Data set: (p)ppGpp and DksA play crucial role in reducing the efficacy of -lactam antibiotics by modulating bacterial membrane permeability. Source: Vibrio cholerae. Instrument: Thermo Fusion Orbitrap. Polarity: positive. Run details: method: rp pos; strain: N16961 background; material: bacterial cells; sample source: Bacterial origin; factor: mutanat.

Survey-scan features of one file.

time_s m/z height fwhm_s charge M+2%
240 193.1203 4.2e3 19 - -
242 880.1898 2.5e4 12 - -
242 902.1721 1.2e4 16 - -
242 260.1606 1.2e4 11 - -
242 227.9384 7.5e3 67 - -
242 455.4072 6.2e3 18 - -
242 608.0890 5.5e3 30 - -
243 316.1868 2.8e4 5 - -
243 276.1190 1.3e4 12 - -
243 198.0373 8.0e3 18 - -
243 193.1223 6.0e3 11 - -
243 442.3012 5.1e3 18 - -
243 86.1047 4.7e3 18 - -
245 291.0491 3.0e4 7 - -
245 173.0785 1.7e4 9 - -
245 141.0909 1.5e4 12 - -
245 605.6761 6.8e3 12 - -
245 131.0704 6.8e3 349 - -
245 203.1278 5.3e3 18 - -
245 165.1274 4.7e3 14 - -
245 218.2196 4.3e3 25 - -
245 251.2370 3.9e3 21 - -
247 468.1016 1.4e4 12 - -
247 317.1820 1.1e4 12 - -
247 286.1762 1.1e4 7 - -
247 93.0700 9.9e3 275 - -
247 181.0711 8.1e3 245 - -
247 361.1719 8.1e3 18 - -
247 165.1387 6.0e3 28 - -
247 86.0966 4.9e3 12 - -
247 117.0548 4.4e3 19 - -
247 176.0554 4.2e3 14 - -
247 175.9852 3.7e3 12 - -
249 664.2310 4.9e4 7 1 -
249 195.1231 1.9e4 7 - -
249 193.0287 5.0e3 28 - -
249 238.0790 4.6e3 20 - -
249 278.1833 4.5e3 16 - -
249 151.9746 4.1e3 19 - -
251 246.2064 3.9e4 7 - -
